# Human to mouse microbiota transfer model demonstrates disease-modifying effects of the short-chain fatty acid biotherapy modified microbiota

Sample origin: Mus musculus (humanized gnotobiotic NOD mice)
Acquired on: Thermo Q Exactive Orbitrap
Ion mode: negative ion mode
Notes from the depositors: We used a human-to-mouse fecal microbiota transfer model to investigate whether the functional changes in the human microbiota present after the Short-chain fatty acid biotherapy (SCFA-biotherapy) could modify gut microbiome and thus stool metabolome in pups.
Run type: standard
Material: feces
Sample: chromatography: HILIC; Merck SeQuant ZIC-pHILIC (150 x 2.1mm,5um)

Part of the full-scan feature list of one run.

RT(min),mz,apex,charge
3.24,372.222,3.2e4,-
3.26,298.156,4.1e4,-
3.27,397.225,1.2e5,1
3.27,91.022,6.6e4,-
3.27,166.984,4.6e4,-
3.27,130.931,4.0e4,-
3.27,185.082,3.4e4,-
3.29,314.097,1.1e5,-
3.29,699.477,5.6e4,-
3.29,354.203,4.7e4,-
3.29,396.217,4.3e4,-
3.29,170.102,3.9e4,-
3.29,339.326,3.8e4,-
3.31,386.118,1.2e5,-
3.31,717.482,6.4e4,-
3.31,225.025,3.5e4,-
3.32,92.025,1.5e5,-
3.32,110.036,1.4e5,-
3.32,123.056,1.3e5,-
3.32,120.057,1.2e5,-
3.32,111.056,1.2e5,-
3.32,159.067,1.1e5,-
3.32,133.052,1.1e5,-
3.32,150.067,1.0e5,-
3.32,147.067,1.0e5,-
3.32,124.051,1.0e5,-
3.32,122.036,9.2e4,-
3.32,131.036,9.1e4,-
3.32,186.078,8.9e4,-
3.32,105.046,8.4e4,-
3.32,138.067,8.3e4,-
3.32,175.062,7.8e4,-
3.32,162.067,7.3e4,-
3.32,97.041,7.0e4,-
3.32,130.041,6.7e4,-
3.32,95.025,6.2e4,-
3.32,121.041,4.5e4,-
3.32,134.072,4.5e4,-
3.32,298.190,4.0e4,-
3.32,334.876,3.9e4,-
3.32,144.982,3.7e4,-
3.32,485.279,3.4e4,-
3.32,89.042,3.4e4,-
3.34,312.172,1.0e5,-
3.34,340.203,8.3e4,-
3.34,187.061,4.5e4,-
3.34,337.312,3.4e4,-
3.34,321.210,3.1e4,-
3.34,425.306,2.9e4,-
3.35,310.176,8.0e4,-
3.35,387.116,6.5e4,-
3.35,269.130,5.1e4,-
3.35,742.499,4.3e4,-
3.35,124.001,3.4e4,-
3.35,136.863,3.3e4,-
3.37,277.144,1.1e5,-
3.38,371.066,1.2e5,-
3.38,283.231,1.0e5,-
3.38,255.205,9.9e4,-
3.38,283.212,7.3e4,-
3.38,389.076,6.2e4,-
3.38,142.051,4.7e4,-
3.38,256.251,3.9e4,-
3.38,260.929,3.4e4,-
3.40,148.051,1.2e5,-
3.40,121.052,1.2e5,-
3.40,255.188,9.6e4,-
3.40,134.036,8.7e4,-
3.40,255.285,8.0e4,-
3.40,189.078,7.9e4,-
3.40,187.097,7.4e4,-
3.40,283.324,6.0e4,-
3.40,263.129,5.8e4,-
3.40,309.280,4.6e4,-
3.40,212.075,3.7e4,-
3.41,270.252,7.9e4,-
3.41,297.280,4.8e4,-
3.41,186.113,4.6e4,-
3.41,139.007,4.2e4,-
3.41,281.265,4.0e4,-
3.41,334.312,3.2e4,-
3.41,146.025,3.2e4,-
3.43,397.201,4.8e4,-
3.43,403.263,4.3e4,-
3.43,284.284,4.1e4,-
3.45,333.220,5.2e4,-
3.46,209.085,1.3e5,-
3.46,398.327,8.3e4,-
3.46,239.201,6.5e4,-
3.46,430.104,4.6e4,-
3.46,251.201,4.2e4,-
3.48,311.223,1.1e5,-
3.48,299.259,7.7e4,-
3.48,214.189,6.6e4,-
3.48,295.155,4.4e4,-
3.48,127.076,3.8e4,-
3.49,255.197,8.2e4,-
3.49,298.247,5.0e4,-
3.51,269.212,1.5e5,-
3.51,277.181,1.4e5,-
3.51,323.223,1.3e5,-
3.51,248.080,9.1e4,-
3.51,293.211,8.6e4,-
3.51,373.044,5.5e4,-
3.51,252.073,5.3e4,-
3.51,421.121,5.0e4,-
3.51,305.084,4.7e4,-
3.51,299.043,4.6e4,-
3.51,265.162,4.5e4,-
3.51,140.072,4.0e4,-
3.51,279.249,3.9e4,-
3.51,140.934,3.8e4,-
3.51,101.024,3.4e4,-
3.52,220.179,1.5e5,-
3.52,99.081,1.3e5,-
3.52,271.228,9.5e4,-
3.52,308.296,9.2e4,-
3.52,264.160,6.6e4,-
3.52,254.221,5.9e4,-
3.52,329.153,5.6e4,-
3.52,407.222,5.5e4,-
3.52,355.151,5.0e4,-
3.52,307.228,4.3e4,-
3.52,117.056,3.9e4,-
3.52,279.160,3.0e4,-
3.52,335.899,2.9e4,-
3.52,251.129,2.9e4,-
3.54,243.123,8.5e4,-
3.54,261.137,8.3e4,-
3.54,199.151,6.3e4,-
3.54,315.057,6.0e4,-
3.54,234.158,5.5e4,-
3.54,170.082,3.6e4,-
3.55,222.158,1.6e5,-
3.55,313.238,1.2e5,-
3.55,225.185,1.1e5,-
3.55,253.075,6.0e4,-
3.55,241.181,5.6e4,-
3.55,211.170,4.6e4,-
3.55,242.176,4.1e4,-
3.55,124.001,4.0e4,-
3.55,339.217,3.8e4,-
3.57,192.115,6.2e4,-
3.57,352.322,5.5e4,-
3.57,99.009,4.5e4,-
3.57,348.883,3.5e4,-
3.57,228.957,3.3e4,-
3.57,362.198,3.0e4,-
3.59,315.076,1.2e5,-
3.59,356.171,1.2e5,-
3.59,144.965,9.4e4,-
3.59,267.233,4.6e4,-
3.59,94.984,4.2e4,-
3.60,133.066,4.7e4,-
3.60,199.201,4.7e4,-
3.60,257.176,4.2e4,-
3.62,269.139,1.5e5,-
3.62,167.020,1.1e5,-
3.62,237.109,1.1e5,-
3.62,286.130,9.3e4,-
3.62,377.158,9.3e4,-
3.62,278.249,6.9e4,-
3.62,280.127,6.3e4,-
3.62,279.217,4.3e4,-
3.62,311.118,4.0e4,-
3.62,335.221,3.5e4,-
3.63,251.165,1.2e5,-
3.63,369.069,8.0e4,-
3.63,280.264,7.5e4,-
3.63,207.139,7.0e4,-
3.63,283.192,4.5e4,-
3.63,225.044,4.4e4,-
3.63,457.186,4.4e4,-
3.63,291.927,4.4e4,-
3.63,223.170,3.3e4,-
3.63,247.170,3.1e4,-
3.65,91.022,1.4e5,-
3.65,197.155,7.9e4,-
3.65,267.160,6.4e4,-
3.65,100.988,3.8e4,-
3.65,121.041,3.7e4,-
3.65,165.058,3.6e4,-
3.66,228.160,5.8e4,-
3.66,628.769,4.9e4,-
3.66,145.978,4.5e4,-
3.66,229.181,4.4e4,-
3.66,156.066,3.7e4,-
3.66,284.252,3.4e4,-
3.66,716.471,3.2e4,-
3.68,225.025,1.6e5,-
3.68,257.140,5.0e4,-
3.68,372.221,4.6e4,-
3.68,810.526,4.4e4,-
3.68,201.150,4.1e4,-
3.68,451.295,3.9e4,-
3.68,102.990,3.5e4,-
3.68,372.878,3.1e4,-
3.69,315.196,4.1e4,-
3.69,260.929,3.5e4,-
3.69,466.139,3.4e4,-
3.69,96.988,3.0e4,-
3.71,146.025,4.7e4,-
3.71,288.896,4.5e4,-
3.71,187.061,4.5e4,-
3.71,175.062,4.3e4,-
3.72,304.236,8.3e4,-
3.72,325.083,7.1e4,-
3.72,242.055,6.1e4,-
3.72,132.057,4.8e4,-
3.74,183.139,1.6e5,-
3.74,227.165,9.3e4,-
3.74,223.134,8.6e4,-
3.74,301.166,7.4e4,-
3.74,385.166,7.1e4,-
3.74,353.076,6.2e4,-
3.74,198.954,5.2e4,-
3.74,243.196,4.2e4,-
3.74,144.981,3.6e4,-
3.74,327.218,3.3e4,-
3.76,149.046,1.3e5,-
3.76,310.109,8.6e4,-
3.76,269.176,5.5e4,-
3.76,158.944,3.5e4,-
3.77,212.137,1.1e5,-
3.77,215.129,6.7e4,-
3.77,220.936,6.6e4,-
3.77,187.134,5.4e4,-
3.77,137.024,3.2e4,-
3.77,170.101,3.0e4,-
3.79,299.026,1.2e5,-
3.79,188.930,4.3e4,-
3.79,118.952,3.5e4,-
3.79,299.042,3.4e4,-
3.79,429.192,3.2e4,-
3.80,291.070,1.1e5,-
3.80,237.149,7.1e4,-
3.80,562.797,5.6e4,-
3.80,445.186,4.8e4,-
3.80,85.029,4.4e4,-
3.80,327.181,4.2e4,-
3.80,249.186,4.0e4,-
3.80,164.061,3.7e4,-
3.80,189.943,3.4e4,-
3.80,335.900,3.4e4,-
3.82,236.174,1.4e5,-
3.82,387.119,8.4e4,-
3.82,229.144,6.7e4,-
3.82,333.206,5.7e4,-
3.82,214.144,5.6e4,-
3.82,119.035,4.1e4,-
3.82,261.150,4.0e4,-
3.82,179.071,3.7e4,-
3.83,495.291,3.9e4,-
3.83,101.989,3.6e4,-
3.83,435.359,3.2e4,-
3.85,270.207,1.1e5,-
3.85,191.107,8.3e4,-
3.85,699.479,5.9e4,-
3.85,217.144,5.5e4,-
3.85,149.061,4.6e4,-
3.85,130.931,3.8e4,-
3.85,257.175,3.1e4,-
3.86,241.144,8.3e4,-
3.86,351.098,5.9e4,-
3.86,219.139,4.6e4,-
3.86,136.863,4.2e4,-
3.88,252.087,4.6e4,-
3.88,103.015,3.9e4,-
3.90,212.075,9.0e4,-
3.91,342.088,9.0e4,-
3.91,255.124,4.6e4,-
3.93,213.149,1.6e5,-
3.93,788.542,1.4e5,-
3.93,91.030,1.2e5,-
3.93,111.056,8.8e4,-
3.93,123.056,8.7e4,-
3.93,152.071,7.3e4,-
3.93,546.187,7.0e4,-
3.93,110.025,6.5e4,-
3.93,99.020,5.4e4,-
3.93,235.133,4.9e4,-
3.93,102.056,4.0e4,-
3.93,111.020,3.7e4,-
3.94,257.154,1.7e5,1
3.94,220.098,9.4e4,-
3.94,215.165,9.3e4,-
3.94,329.083,9.2e4,-
3.94,412.057,9.0e4,-
3.94,368.092,6.7e4,-
3.94,761.472,5.0e4,-
3.94,268.083,4.8e4,-
3.96,157.102,1.3e5,-
3.96,179.071,5.4e4,-
3.96,253.108,4.2e4,-
3.96,92.066,3.5e4,-
3.97,445.229,1.2e5,-
3.97,349.119,9.6e4,-
3.97,263.125,9.6e4,-
3.97,518.021,7.6e4,-
3.97,789.545,7.0e4,-
3.97,144.045,7.0e4,-
3.97,451.361,5.8e4,-
3.97,652.464,5.8e4,-
3.97,212.166,5.5e4,-
3.97,742.499,5.0e4,-
3.97,602.003,4.3e4,-
3.97,119.050,3.5e4,-
3.99,198.059,1.1e5,-
3.99,536.293,9.6e4,-
3.99,145.984,8.8e4,-
3.99,467.211,8.6e4,-
3.99,384.041,8.0e4,-
3.99,165.019,7.8e4,-
3.99,450.013,7.7e4,-
3.99,182.009,6.6e4,-
3.99,124.001,5.6e4,-
3.99,551.192,5.3e4,-
3.99,490.005,5.2e4,-
3.99,496.040,5.0e4,-
3.99,390.075,4.9e4,-
3.99,283.155,4.8e4,-
3.99,139.076,3.2e4,-
4.00,179.108,1.4e5,-
4.00,227.129,1.4e5,-
4.00,153.092,1.0e5,-
4.00,344.049,9.6e4,-
4.00,401.265,7.8e4,-
4.00,197.118,7.7e4,-
4.00,256.191,6.7e4,-
4.00,249.099,6.0e4,-
4.00,173.100,5.5e4,-
4.00,144.981,4.7e4,-
4.00,411.215,3.9e4,-
4.02,150.009,1.4e5,-
4.02,173.118,1.3e5,-
4.02,151.006,1.0e5,-
4.02,537.288,1.0e5,-
4.02,211.097,7.3e4,-
4.02,300.086,6.7e4,-
4.02,623.985,5.3e4,-
4.02,156.067,5.0e4,-
4.02,87.009,4.0e4,-
4.02,251.128,4.0e4,-
4.02,533.992,3.5e4,-
4.03,540.003,1.3e5,-
4.03,227.092,7.6e4,-
4.03,249.170,6.7e4,-
4.03,534.256,6.1e4,-
4.03,178.095,5.8e4,-
4.03,335.104,5.7e4,-
4.03,226.108,5.2e4,-
4.03,188.931,4.2e4,-
4.03,113.061,4.1e4,-
4.03,187.061,3.8e4,-
4.05,532.257,6.9e4,-
4.05,329.233,5.8e4,-
4.05,85.029,3.5e4,-
4.07,474.031,1.3e5,-
4.07,193.017,4.3e4,-
4.07,280.070,3.5e4,-
4.08,132.057,8.9e4,-
4.08,100.988,3.9e4,-
4.08,170.101,3.0e4,-
4.10,209.118,5.1e4,-
4.10,138.988,4.4e4,-
4.10,273.103,4.2e4,-
4.10,269.248,4.1e4,-
4.10,235.133,3.4e4,-
4.10,269.212,3.0e4,-
4.11,198.150,7.3e4,-
4.11,225.113,4.9e4,-
4.11,555.977,3.5e4,-
4.11,105.960,3.1e4,-
4.13,275.079,4.3e4,-
4.13,181.087,3.3e4,-
4.14,165.055,1.1e5,-
4.16,210.077,6.5e4,-
4.16,227.108,4.3e4,-
4.16,192.067,4.3e4,-
4.18,185.118,1.1e5,-
4.18,101.043,8.8e4,-
4.18,91.022,7.0e4,-
4.18,125.061,3.1e4,-
4.19,155.071,9.6e4,-
4.19,214.181,6.3e4,-
4.21,264.158,1.4e5,-
4.21,89.043,1.3e5,-
4.21,229.935,3.4e4,-
4.21,122.025,3.3e4,-
4.21,200.165,3.1e4,-
4.22,87.045,7.1e4,-
4.22,500.182,6.6e4,-
4.24,225.150,8.8e4,-
4.24,244.182,4.6e4,-
4.24,282.911,4.2e4,-
4.24,193.123,4.0e4,-
4.24,370.122,3.4e4,-
4.25,130.066,8.6e4,-
4.25,99.045,6.0e4,-
4.25,241.108,3.2e4,-
